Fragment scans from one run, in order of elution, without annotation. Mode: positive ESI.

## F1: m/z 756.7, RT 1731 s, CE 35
433.0 <100>
287.1 <92>
594.9 <22>
449.1 <7>
611.1 <4>

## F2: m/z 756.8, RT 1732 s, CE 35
433.0 <100>
287.1 <91>
595.0 <21>
449.1 <7>
611.0 <3>

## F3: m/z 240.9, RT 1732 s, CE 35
223.0 <100>
194.9 <48>
205.1 <11>

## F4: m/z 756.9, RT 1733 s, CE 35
433.1 <100>
287.1 <81>
594.9 <21>
449.1 <5>
610.9 <3>

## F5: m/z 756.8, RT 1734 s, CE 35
433.0 <100>
287.1 <83>
595.0 <21>
449.2 <7>

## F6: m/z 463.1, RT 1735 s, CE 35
301.1 <100>
302.2 <16>

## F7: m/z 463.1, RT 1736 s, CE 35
301.1 <100>
302.1 <17>

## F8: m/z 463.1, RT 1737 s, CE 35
301.1 <100>
302.1 <17>

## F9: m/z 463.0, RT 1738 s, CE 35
301.1 <100>
302.1 <16>
285.2 <3>

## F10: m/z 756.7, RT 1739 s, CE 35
433.0 <100>
287.1 <83>
594.9 <29>
449.1 <3>

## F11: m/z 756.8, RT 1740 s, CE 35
433.0 <100>
287.1 <79>
595.0 <28>

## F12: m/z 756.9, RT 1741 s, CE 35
433.0 <100>
287.1 <81>
594.8 <34>

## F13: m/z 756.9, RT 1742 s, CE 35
433.0 <100>
287.1 <77>
594.9 <32>

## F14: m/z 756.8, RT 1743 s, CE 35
433.0 <100>
287.1 <78>
594.8 <29>

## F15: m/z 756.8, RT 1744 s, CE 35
433.0 <100>
287.1 <76>
594.9 <27>

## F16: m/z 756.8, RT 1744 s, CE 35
433.0 <100>
287.1 <75>
595.0 <24>
594.4 <4>

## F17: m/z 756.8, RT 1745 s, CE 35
433.1 <100>
287.1 <78>
594.9 <28>

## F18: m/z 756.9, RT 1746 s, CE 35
433.1 <100>
287.1 <74>
594.9 <29>

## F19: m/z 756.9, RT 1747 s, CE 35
433.0 <100>
287.1 <79>
594.9 <34>

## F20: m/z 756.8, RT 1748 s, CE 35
433.0 <100>
287.1 <80>
594.9 <30>

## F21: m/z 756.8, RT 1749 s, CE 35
433.0 <100>
287.1 <83>
595.0 <31>

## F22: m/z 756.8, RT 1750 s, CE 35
433.0 <100>
287.1 <77>
594.9 <33>

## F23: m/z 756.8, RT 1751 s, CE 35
433.0 <100>
287.1 <79>
594.8 <31>

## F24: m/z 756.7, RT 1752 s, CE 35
433.0 <100>
287.2 <79>
594.9 <30>

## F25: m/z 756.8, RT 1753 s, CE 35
433.0 <100>
287.1 <78>
594.9 <32>

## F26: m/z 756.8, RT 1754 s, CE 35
433.0 <100>
287.1 <81>
594.9 <31>

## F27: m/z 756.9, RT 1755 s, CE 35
433.0 <100>
287.1 <76>
594.8 <33>

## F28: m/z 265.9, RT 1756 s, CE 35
249.1 <100>

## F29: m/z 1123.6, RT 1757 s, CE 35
1065.6 <100>
1066.6 <67>
1105.6 <27>
1067.7 <19>
1106.6 <15>
994.6 <8>
1107.7 <5>
995.5 <5>
1095.6 <4>
1037.6 <4>

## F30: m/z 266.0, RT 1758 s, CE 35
249.0 <100>

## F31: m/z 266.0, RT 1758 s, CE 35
249.0 <100>

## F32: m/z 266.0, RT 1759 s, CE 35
249.1 <100>

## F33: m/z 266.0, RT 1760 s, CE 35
249.2 <100>

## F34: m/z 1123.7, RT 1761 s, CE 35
1065.6 <100>
1066.7 <63>
1105.7 <23>
1067.6 <22>
1106.7 <12>
994.6 <6>
995.6 <4>
1107.8 <4>
1038.7 <4>
1095.8 <3>
1037.7 <3>

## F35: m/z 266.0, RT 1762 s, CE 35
249.1 <100>

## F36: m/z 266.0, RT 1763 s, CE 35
249.0 <100>

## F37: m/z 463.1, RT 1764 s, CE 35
301.1 <100>
302.1 <17>

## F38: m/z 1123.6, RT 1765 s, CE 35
1065.6 <100>
1066.7 <59>
1105.7 <23>
1067.7 <18>
1106.7 <14>
994.6 <7>
995.6 <4>
1037.7 <4>
1107.7 <3>
1095.7 <3>

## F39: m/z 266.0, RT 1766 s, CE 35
249.0 <100>

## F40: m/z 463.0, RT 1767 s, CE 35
301.1 <100>
302.1 <16>

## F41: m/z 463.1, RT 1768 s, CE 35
301.1 <100>
302.1 <16>

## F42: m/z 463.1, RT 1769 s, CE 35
301.2 <100>
302.2 <15>

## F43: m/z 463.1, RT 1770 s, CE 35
301.1 <100>
302.1 <17>

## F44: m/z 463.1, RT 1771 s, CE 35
301.1 <100>
302.1 <16>

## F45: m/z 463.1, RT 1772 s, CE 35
301.1 <100>
302.1 <16>

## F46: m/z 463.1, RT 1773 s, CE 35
301.1 <100>
302.2 <16>

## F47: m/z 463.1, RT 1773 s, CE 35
301.1 <100>
302.1 <16>

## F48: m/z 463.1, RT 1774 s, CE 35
301.1 <100>
302.1 <15>

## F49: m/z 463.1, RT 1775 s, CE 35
301.1 <100>
302.2 <15>

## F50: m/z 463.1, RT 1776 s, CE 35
301.1 <100>
302.1 <17>

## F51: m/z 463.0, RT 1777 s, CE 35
301.1 <100>
302.1 <16>
389.6 <3>

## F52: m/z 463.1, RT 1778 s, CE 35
301.2 <100>
302.1 <15>
389.7 <3>

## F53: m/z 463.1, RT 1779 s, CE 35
301.1 <100>
302.1 <18>

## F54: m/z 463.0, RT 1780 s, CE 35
301.1 <100>
302.1 <17>

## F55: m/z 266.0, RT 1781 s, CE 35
249.0 <100>

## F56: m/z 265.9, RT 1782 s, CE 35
249.0 <100>

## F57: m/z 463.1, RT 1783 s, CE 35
301.1 <100>
302.1 <15>

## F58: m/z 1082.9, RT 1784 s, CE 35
1055.2 <100>
1058.2 <88>
1056.1 <63>
1068.1 <62>
1061.4 <53>
1063.6 <47>
1050.7 <47>
1036.8 <46>
1026.1 <46>
1060.5 <44>
1054.3 <41>
1042.1 <39>
1020.6 <37>
1042.8 <36>
1039.2 <36>
1058.9 <34>
1066.6 <33>
1049.7 <33>

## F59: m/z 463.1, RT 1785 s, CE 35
301.1 <100>
302.1 <15>

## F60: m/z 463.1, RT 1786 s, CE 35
301.1 <100>
302.1 <17>

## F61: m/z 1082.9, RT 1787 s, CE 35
1058.3 <100>
1063.6 <62>
1042.1 <53>
1055.6 <50>
1068.2 <46>
1069.6 <45>
1039.7 <43>
1056.7 <39>
1064.8 <38>
1053.2 <36>
1054.8 <31>
1059.3 <27>
1051.9 <27>
1066.3 <26>
1061.8 <25>
1048.1 <24>
1067.3 <23>
1050.2 <22>

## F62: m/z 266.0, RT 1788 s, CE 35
249.0 <100>

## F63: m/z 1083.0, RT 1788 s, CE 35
1042.0 <100>
1055.1 <74>
1054.1 <73>
1058.1 <71>
1051.0 <65>
1063.7 <61>
1067.3 <58>
1058.8 <43>
1069.3 <42>
1043.3 <39>
1048.1 <36>
1059.5 <35>
1068.2 <33>
1045.2 <33>
1065.2 <30>
1061.1 <29>
1066.3 <29>
1057.0 <27>

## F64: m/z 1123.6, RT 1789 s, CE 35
1065.6 <100>
1066.6 <61>
1105.6 <23>
1067.6 <19>
1106.6 <15>
994.6 <7>
1107.7 <6>
1095.6 <6>
1037.6 <4>
995.6 <4>
1038.7 <3>
863.4 <3>

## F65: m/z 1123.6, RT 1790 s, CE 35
1065.6 <100>
1066.6 <60>
1105.7 <23>
1067.6 <19>
1106.6 <14>
994.6 <8>
1107.6 <6>
995.6 <5>
1095.7 <4>

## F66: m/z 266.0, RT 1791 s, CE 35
249.1 <100>

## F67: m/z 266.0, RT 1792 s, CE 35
249.0 <100>

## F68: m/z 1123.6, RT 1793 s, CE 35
1065.7 <100>
1066.6 <57>
1105.7 <25>
1067.6 <20>
1106.7 <15>
994.6 <6>
1107.7 <4>
995.6 <4>
1095.6 <4>
1037.7 <3>

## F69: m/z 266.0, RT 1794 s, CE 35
249.1 <100>

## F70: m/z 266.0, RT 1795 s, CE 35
249.1 <100>

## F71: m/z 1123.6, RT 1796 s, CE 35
1065.6 <100>
1066.6 <61>
1105.6 <24>
1067.7 <15>
1106.6 <15>
994.5 <7>
995.6 <4>
1095.6 <4>
1037.7 <3>
1107.6 <3>

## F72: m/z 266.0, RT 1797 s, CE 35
249.0 <100>

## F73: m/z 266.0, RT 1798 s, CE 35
249.1 <100>

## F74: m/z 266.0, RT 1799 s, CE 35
249.0 <100>

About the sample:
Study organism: Lotus japonicus
MS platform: LTQ-FT (Thermo Fisher Scientific)
This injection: organism: Lotus japonicus; ecotype: B-129; tissue: stem
Dataset: Metabolic profiling of flavonoids in Lotus japonicus
Accession: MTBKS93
